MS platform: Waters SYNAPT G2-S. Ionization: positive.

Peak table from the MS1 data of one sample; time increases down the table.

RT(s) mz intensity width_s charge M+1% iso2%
690 348.320 1.3e3 17 - - -
690 214.250 9.6e2 9 - - -
693 362.363 8.6e2 4 - - -
694 414.162 1.0e3 8 1 29 -
696 759.212 1.2e3 3 - - -
697 832.232 1.1e3 3 - - -
698 461.198 1.6e3 14 - - -
700 832.226 1.5e3 10 - - -
700 506.208 1.1e3 2 - - -
700 532.234 1.2e3 11 - - -
700 488.198 1.1e3 18 - - -
701 559.235 1.1e3 2 - - -
701 630.270 1.0e3 3 - - -
701 348.065 1.0e3 4 - - -
702 417.162 9.0e2 10 - - -
702 432.172 1.1e3 9 - - -
702 430.154 9.7e2 7 - - -
703 834.224 9.7e2 27 - - -
704 415.146 1.8e3 17 - - -
704 414.162 1.3e3 10 1 31 -
704 550.244 1.0e3 13 - - -
704 501.189 8.6e2 3 - - -
705 760.208 1.1e3 5 1 53 -
705 395.189 9.4e2 4 - - -
706 603.270 1.2e3 14 1 35 -
706 373.136 1.6e3 16 - - -
711 760.203 1.0e3 7 - - -
711 466.224 1.4e3 8 - - -
712 395.188 1.2e3 6 - - -
712 415.149 9.5e2 4 - - -
712 759.209 1.4e3 30 - - -
712 149.024 1.3e3 7 - - -
713 430.155 9.8e2 5 - - -
714 751.225 8.7e2 1 - - -
716 906.243 9.3e2 19 - - -
719 194.115 1.1e3 30 - - -
719 199.105 9.8e2 16 - - -
719 459.467 8.9e2 14 - - -
721 446.128 1.1e3 22 - - -
722 685.191 9.6e2 21 - - -
723 517.164 1.2e3 11 - - -
723 751.222 1.0e3 4 - - -
724 430.153 1.0e3 4 1 37 -
724 501.189 1.4e3 12 - - -
729 359.117 8.8e2 2 - - -
729 834.224 9.6e2 15 - - -
732 395.187 1.2e3 5 - - -
732 359.115 9.3e2 1 1 24 -
734 435.172 9.4e2 2 - - -
739 390.162 9.0e2 36 - - -
740 395.188 1.1e3 18 - - -
744 486.492 1.1e3 2 - - -
745 479.208 1.5e3 31 - - -
746 759.209 1.2e3 5 - - -
749 324.148 9.2e2 2 - - -
749 432.171 9.0e2 20 - - -
751 751.221 8.9e2 5 - - -
752 390.161 9.4e2 9 - - -
754 550.244 1.1e3 8 1 37 -
754 488.197 1.1e3 29 - - -
755 832.226 1.1e3 10 - - -
760 532.233 1.7e3 40 - - -
761 833.227 9.8e2 4 - - -
761 684.190 1.2e3 48 - - -
762 751.217 1.0e3 2 - - -
764 603.269 1.2e3 24 - - -
764 414.161 1.2e3 6 - - -
770 444.171 1.1e3 9 - - -
770 149.024 1.1e3 18 - - -
770 324.147 9.7e2 9 - - -
771 572.218 9.3e2 4 - - -
774 643.264 1.0e3 4 - - -
774 488.198 1.2e3 15 - - -
776 346.126 9.7e2 15 - - -
776 550.245 9.2e2 4 - - -
776 532.237 1.1e3 5 - - -
778 559.233 8.8e2 12 - - -
782 362.364 8.7e2 3 - - -
784 550.242 9.7e2 2 1 37 -
784 760.207 8.6e2 3 - - -
785 432.172 8.7e2 10 - - -
786 674.305 9.5e2 15 1 51 -
791 306.304 9.4e2 2 - - -
794 832.225 1.3e3 5 - - -
796 212.234 1.5e3 44 - - -
798 459.467 9.0e2 14 - - -
798 751.220 8.9e2 3 - - -
800 572.225 1.4e3 7 - - -
801 346.126 1.1e3 8 - - -
805 572.225 1.3e3 14 - - -
805 390.162 9.0e2 18 - - -
806 501.189 1.2e3 17 1 38 -
806 559.233 8.8e2 11 - - -
807 643.261 1.1e3 22 - - -
808 674.305 1.0e3 10 - - -
810 395.188 1.1e3 6 - - -
811 517.163 1.1e3 12 - - -
811 832.225 9.3e2 5 - - -
812 759.206 1.2e3 2 - - -
813 577.244 8.7e2 11 - - -
813 572.229 9.2e2 2 - - -
816 685.191 8.9e2 10 - - -
816 572.228 1.0e3 3 - - -
817 532.233 1.6e3 22 - - -
818 501.187 1.4e3 5 - - -
824 550.248 8.9e2 3 - - -
826 751.220 9.0e2 7 - - -
828 603.268 1.5e3 8 - - -
829 588.199 1.1e3 32 - - -
831 149.024 1.2e3 37 - - -
832 501.190 1.3e3 6 - - -
832 778.088 1.4e3 3 - - -
833 603.274 8.9e2 5 - - -
833 767.601 4.9e3 5 2 63 -
833 430.153 1.4e3 6 - - -
834 758.207 1.3e3 13 - - -
834 507.993 9.5e2 7 - - -
834 767.099 9.3e3 6 - - -
834 415.146 1.5e3 8 1 20 -
834 446.128 1.3e3 11 - - -
834 659.235 9.2e2 9 - - -
837 517.163 1.1e3 19 - - -
837 685.190 8.7e2 7 - - -
838 643.265 9.6e2 2 1 31 -
844 395.188 1.1e3 22 - - -
846 461.198 1.3e3 12 - - -
846 603.276 1.4e3 3 - - -
848 408.172 2.1e3 54 - - -
849 767.100 3.9e3 13 2 52 -
849 714.296 1.1e3 20 - - -
849 532.238 1.0e3 2 - - -
849 778.088 9.3e2 7 - - -
853 466.224 1.4e3 17 - - -
853 768.101 1.1e3 7 - - -
856 643.261 1.2e3 21 1 40 -
856 488.197 9.4e2 7 - - -
859 760.211 8.6e2 3 - - -
859 461.198 1.2e3 7 - - -
860 674.306 1.1e3 8 - - -
861 588.198 1.0e3 18 - - -
862 446.127 9.7e2 13 - - -
863 395.189 1.2e3 5 - - -
866 430.153 9.2e2 8 - - -
866 532.233 1.4e3 34 - - -
866 559.232 9.2e2 10 - - -
871 461.198 1.2e3 37 - - -
872 430.154 9.1e2 9 - - -
872 767.099 1.3e3 3 - - -
873 479.208 1.3e3 13 - - -
874 674.305 1.0e3 3 - - -
874 414.162 9.5e2 10 - - -
877 643.261 1.2e3 28 - - -
877 550.244 1.0e3 15 - - -
878 432.172 8.9e2 11 - - -
878 745.341 8.7e2 7 - - -
882 674.304 9.6e2 19 - - -
883 415.146 1.3e3 15 - - -
883 466.224 1.1e3 14 - - -
883 559.233 8.9e2 9 - - -
886 785.389 8.8e2 6 - - -
888 488.197 8.6e2 8 - - -
891 414.158 8.9e2 3 - - -
892 751.217 9.8e2 9 - - -
892 479.208 1.1e3 12 - - -
892 346.304 9.2e2 6 - - -
900 306.301 1.3e3 63 - - -
905 415.146 9.7e2 11 - - -
905 687.191 8.7e2 9 - - -
910 610.178 1.1e3 3 - - -
910 305.298 1.0e4 455 - - -
911 687.185 9.9e2 9 1 57 26
911 337.137 8.6e2 28 - - -
914 762.205 1.7e3 14 - - -
919 487.499 1.4e3 25 - - -
925 836.223 2.4e3 20 1 49 -
925 834.224 1.1e4 18 - - -
926 832.225 1.5e4 20 1 80 -
926 516.532 8.6e2 19 1 22 -
927 835.224 4.9e3 22 - - -
929 947.270 1.1e3 5 1 54 64
931 911.239 1.8e3 14 - - -
935 906.243 2.0e4 19 1 80 75
935 986.254 8.9e2 3 - - -
946 281.046 1.3e3 17 - - -
946 980.260 2.1e4 22 1 98 84
946 570.587 1.4e3 30 1 49 -
946 986.256 1.1e3 19 1 32 14
948 761.197 9.9e2 3 - - -
949 1054.278 2.1e4 28 1 101 101
949 182.187 2.3e3 37 - - -
950 910.245 1.1e3 11 - - -
958 1060.278 1.0e3 10 - - -
961 1060.267 1.0e3 6 - - -
964 341.012 9.6e2 17 - - -
964 1059.276 2.0e3 8 - - -
964 429.081 9.6e2 50 - - -
965 355.064 1.9e3 39 1 38 24
965 688.185 8.7e2 7 - - -
965 1128.295 1.6e4 25 1 111 -
975 281.046 1.2e3 49 - - -
976 687.189 1.7e3 29 - - -
978 751.219 2.1e3 43 - - -
978 762.212 9.9e2 6 - - -
982 824.754 1.0e3 24 1 39 -
984 761.210 1.7e3 10 - - -
988 550.619 4.4e3 39 - - -
991 551.622 1.9e3 49 - - -
995 836.212 8.8e2 7 - - -
998 910.247 9.3e2 10 - - -
1009 613.176 8.6e2 9 - - -
1013 269.093 9.4e2 2 - - -
1017 984.261 1.1e3 14 - - -
1030 687.190 1.8e3 56 - - -
1030 836.228 1.3e3 5 - - -
1038 348.320 9.7e2 33 1 30 -
1041 1058.277 1.2e3 46 - - -
1043 910.239 1.6e3 26 - - -
1043 1132.289 1.3e3 7 - - -
1049 984.258 1.5e3 30 - - -
1051 762.208 1.6e3 19 - - -
1053 285.329 9.2e2 34 - - -
1053 910.244 1.1e3 12 - - -
1066 1132.293 1.2e3 17 - - -
1066 149.024 9.6e2 46 - - -
1068 762.199 9.9e2 3 - - -
1069 752.220 1.2e3 9 - - -
1070 1129.296 2.5e3 101 - - -
1070 281.046 1.2e3 85 - - -
1078 240.228 1.2e3 61 - - -
1080 836.223 1.7e3 29 - - -
1082 835.224 2.8e3 70 - - -
1082 348.321 1.0e3 37 - - -
1083 909.242 2.7e3 94 - - -
1083 355.064 1.4e3 62 - - -
1089 908.242 4.6e3 82 - - -
1093 761.207 3.7e3 151 - - -
1100 1132.294 1.1e3 29 - - -
1102 1057.277 2.0e3 72 - - -
1102 762.203 1.5e3 16 - - -
1103 983.258 2.4e3 44 - - -
1107 1131.299 1.4e3 6 - - -
1111 182.187 2.2e3 177 - - -
1114 836.216 8.7e2 11 - - -
1117 611.174 4.5e3 215 - - -
1117 1058.281 1.1e3 7 - - -
1133 538.155 1.4e3 68 - - -
1134 536.156 3.1e3 191 - - -
1134 1058.271 1.0e3 22 - - -
1134 1054.278 2.7e3 10 - - -
1134 909.242 2.2e3 32 1 56 22
1141 1054.279 2.7e3 40 - - -
1144 685.192 7.5e3 324 - - -
1144 687.189 2.7e3 98 - - -
1144 762.201 1.1e3 5 - - -
1149 948.267 1.0e3 5 1 53 36
1154 537.157 1.6e3 124 - - -
1159 907.244 3.4e3 15 - - -
1159 762.200 1.1e3 5 - - -
1159 612.172 3.4e3 132 - - -
1159 1132.296 9.4e2 8 1 51 -
1171 762.206 1.5e3 22 1 37 -
1171 613.172 1.4e3 24 - - -
1172 688.187 1.3e3 79 - - -
1172 984.260 9.0e2 14 - - -
1182 240.228 1.0e3 24 - - -
1192 751.219 3.4e3 221 - - -
1194 516.533 1.0e3 54 - - -
1199 388.387 9.5e2 15 1 27 -
1203 752.223 1.8e3 42 - - -
1205 1130.305 8.8e2 9 - - -
1205 538.155 1.1e3 19 - - -
1205 1128.300 1.1e3 4 - - -
1206 335.335 9.1e2 7 - - -
1210 362.363 2.4e3 158 - - -
1212 460.472 9.4e2 3 - - -
1219 1132.289 8.7e2 21 - - -
1223 983.258 1.7e3 20 - - -
1225 835.225 2.1e3 16 - - -
1225 910.241 1.1e3 32 - - -
1226 1130.299 1.8e3 1 1 64 -
1226 613.173 1.1e3 30 - - -
1226 355.064 9.4e2 10 - - -
1233 1055.278 2.4e3 32 1 48 -
1235 688.188 9.1e2 7 - - -
1236 1055.279 2.1e3 8 - - -
1236 112.894 1.1e3 29 - - -
1236 335.337 8.7e2 14 - - -
1236 1129.296 1.9e3 53 - - -
1238 285.329 9.9e2 32 - - -
1248 910.234 1.1e3 7 - - -
1251 752.223 1.8e3 34 1 24 -
1252 281.046 9.0e2 39 - - -
1260 1058.275 1.0e3 58 - - -
1262 836.212 9.0e2 5 - - -
1262 117.953 8.9e2 4 - - -
1265 1055.279 2.5e3 174 - - -
1265 1129.297 1.9e3 26 - - -
1272 910.237 1.1e3 12 1 42 -
1274 115.956 1.8e3 157 - - -
1274 335.336 8.8e2 6 - - -
1278 1054.278 2.2e3 79 - - -
1281 873.253 1.0e3 6 1 50 86
1290 1131.294 1.3e3 45 - - -
1291 835.224 2.1e3 123 - - -
1291 74.930 8.8e2 78 - - -
1291 984.258 9.9e2 25 - - -
1293 538.154 8.8e2 40 - - -
1293 1131.302 1.3e3 6 1 57 -
1296 256.960 1.0e3 55 - - -
1298 910.240 1.2e3 32 - - -
1301 112.894 1.6e3 148 - - -
1306 140.000 1.7e3 75 - - -
1306 1056.277 2.6e3 204 - - -
1306 516.531 9.3e2 21 - - -
1311 1129.305 1.2e3 6 - - -
1316 761.207 2.5e3 38 - - -
1316 570.587 9.2e2 8 - - -
1329 1131.296 1.4e3 31 - - -
1329 836.223 1.0e3 20 - - -
1332 1129.296 2.0e3 15 - - -
1332 348.321 1.0e3 3 - - -
1332 1058.274 1.0e3 13 - - -
1334 762.211 1.0e3 9 - - -
1339 285.330 1.0e3 84 - - -
1342 258.275 1.4e3 226 - - -
1354 388.387 9.3e2 25 - - -
1355 984.259 1.0e3 10 - - -
1357 1054.279 2.2e3 7 - - -
1364 1057.285 8.9e2 7 - - -
1367 687.190 1.7e3 54 - - -
1367 516.533 9.1e2 11 - - -
1367 537.156 1.1e3 18 - - -
1372 1131.301 1.0e3 6 - - -
1372 538.155 1.0e3 5 - - -
1377 761.207 2.2e3 63 - - -
1378 1131.299 1.1e3 7 1 79 -
1378 1057.276 1.7e3 30 - - -
1390 1057.265 9.0e2 7 - - -
1391 1130.295 1.6e3 41 - - -
1394 285.330 9.2e2 20 - - -
1397 762.204 9.5e2 14 - - -
1397 687.185 1.1e3 7 - - -
1398 984.257 9.6e2 46 - - -
1408 983.259 1.9e3 14 - - -
1408 1129.310 9.6e2 3 - - -
1408 537.162 8.8e2 10 - - -
1410 762.205 1.0e3 17 1 54 14
1412 910.239 1.1e3 41 - - -
1412 355.064 9.3e2 14 - - -
1423 1058.270 8.9e2 12 1 34 32
1432 835.232 1.1e3 9 - - -
1432 984.258 9.8e2 9 - - -
1434 910.242 9.3e2 18 - - -
1434 1132.293 1.0e3 7 - - -
1450 910.241 1.1e3 21 - - -
1458 1129.299 1.5e3 6 - - -
1463 983.269 1.0e3 7 - - -
1463 613.176 9.0e2 7 - - -
1485 1128.304 1.1e3 4 - - -
